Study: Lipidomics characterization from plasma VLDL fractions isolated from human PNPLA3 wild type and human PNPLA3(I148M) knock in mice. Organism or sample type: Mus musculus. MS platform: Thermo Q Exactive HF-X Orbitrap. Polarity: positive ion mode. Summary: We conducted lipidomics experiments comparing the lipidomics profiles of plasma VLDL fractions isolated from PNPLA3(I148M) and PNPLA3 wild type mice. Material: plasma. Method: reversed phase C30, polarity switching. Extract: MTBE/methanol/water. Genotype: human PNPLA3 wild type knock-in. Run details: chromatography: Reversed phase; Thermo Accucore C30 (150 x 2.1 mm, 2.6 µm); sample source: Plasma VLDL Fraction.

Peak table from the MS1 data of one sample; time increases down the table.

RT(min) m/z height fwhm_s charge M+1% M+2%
0.05 235.1552 1.5e5 5 - - -
0.05 269.1610 1.4e5 5 - - -
0.05 241.1293 1.3e5 7 - - -
0.05 317.1568 1.3e5 5 - - -
0.05 260.1352 1.3e5 6 - - -
0.05 333.1882 1.2e5 5 - - -
0.05 270.1558 1.1e5 5 - - -
0.05 339.1775 1.1e5 6 - - -
0.78 355.9341 2.9e5 47 - - -
0.99 296.0454 2.6e5 7 - - -
0.99 234.2064 9.7e4 363 - - -
1.00 208.1543 3.3e5 7 - - -
1.00 371.2767 3.3e5 8 - - -
1.00 344.2278 3.0e5 13 - - -
1.00 443.3342 3.0e5 11 1 28 -
1.00 313.9960 2.9e5 5 - - -
1.00 258.1488 2.9e5 6 - - -
1.00 272.9695 2.0e5 5 - - -
1.00 487.3606 1.5e5 14 1 31 -
1.00 256.8205 1.5e5 4 - - -
1.00 430.6969 1.5e5 4 - - -
1.00 415.3030 1.4e5 14 - - -
1.00 275.1099 1.4e5 6 - - -
1.00 457.3498 1.4e5 8 - - -
1.00 314.7790 1.2e5 5 - - -
1.00 372.7378 1.1e5 4 - - -
1.00 350.1750 1.1e5 5 - - -
1.00 374.7348 9.8e4 4 - - -
1.00 206.8939 9.6e4 7 - - -
1.02 226.9514 3.7e5 13 - - -
1.02 283.1752 3.3e5 13 - - -
1.02 210.0795 2.2e5 9 - - -
1.02 399.3080 2.1e5 10 - - -
1.02 201.0734 1.9e5 12 - - -
1.02 429.3186 1.8e5 7 - - -
1.02 432.6936 1.6e5 4 - - -
1.02 349.1832 1.4e5 8 - - -
1.02 241.0836 1.3e5 9 - - -
1.02 218.9196 1.2e5 8 - - -
1.02 230.1176 1.2e5 10 - - -
1.02 274.1432 1.2e5 8 - - -
1.02 289.1255 1.1e5 7 - - -
1.02 231.0840 1.0e5 7 - - -
1.03 355.2816 3.8e5 13 1 21 -
1.03 283.2244 1.3e5 15 - - -
1.03 369.2976 1.3e5 12 - - -
1.03 385.2923 1.3e5 12 - - -
1.03 244.0345 1.1e5 6 - - -
1.03 203.0079 1.1e5 5 - - -
1.05 245.0996 2.1e5 8 - - -
1.05 341.2661 2.0e5 15 - - -
1.05 232.0614 1.7e5 9 - - -
1.05 259.1152 1.4e5 11 - - -
1.06 231.1199 4.0e5 11 - - -
1.06 201.0927 3.8e5 9 - - -
1.06 275.1462 3.6e5 12 - - -
1.06 235.0941 3.5e5 11 - - -
1.06 215.0890 2.5e5 8 - - -
1.06 289.1622 1.4e5 20 - - -
1.06 270.1911 1.2e5 12 - - -
1.06 251.1115 1.1e5 13 - - -
1.06 254.0940 1.0e5 8 - - -
1.08 213.1095 4.3e5 13 - - -
1.08 216.0667 3.2e5 10 - - -
1.08 201.1097 2.6e5 10 - - -
1.08 245.1356 2.3e5 14 - - -
1.08 257.0993 2.2e5 6 - - -
1.08 290.2113 2.1e5 13 - - -
1.08 229.1047 1.7e5 16 - - -
1.08 265.1046 1.6e5 13 - - -
1.08 296.1704 1.2e5 11 - - -
1.08 210.1106 9.9e4 9 - - -
1.09 255.1063 4.0e5 13 - - -
1.09 209.1010 3.2e5 13 - - -
1.09 284.1489 2.5e5 12 - - -
1.09 259.1515 2.3e5 12 - - -
1.09 230.1390 1.1e5 20 - - -
1.09 269.0994 9.7e4 5 - - -
1.11 240.1805 2.3e5 15 - - -
1.11 244.1544 1.7e5 15 - - -
1.11 202.1438 1.6e5 17 - - -
1.11 287.1466 1.5e5 15 - - -
1.11 327.1415 1.3e5 12 - - -
1.11 331.1127 9.7e4 28 - - -
1.12 227.1754 3.5e5 13 - - -
1.12 250.1655 1.9e5 9 - - -
1.12 457.2770 1.4e5 19 - - -
1.12 307.1516 1.4e5 16 - - -
1.14 271.1151 2.3e5 10 - - -
1.14 255.1202 2.3e5 6 - - -
1.14 258.1699 2.1e5 11 - - -
1.14 329.1570 1.8e5 9 - - -
1.14 287.1034 1.8e5 8 - - -
1.14 235.1304 1.8e5 13 - - -
1.14 212.1645 1.5e5 13 - - -
1.14 327.1783 1.5e5 16 - - -
1.14 238.1650 1.4e5 16 - - -
1.14 239.0890 1.4e5 9 - - -
1.14 376.3186 1.2e5 17 - - -
1.14 277.1046 9.6e4 8 - - -
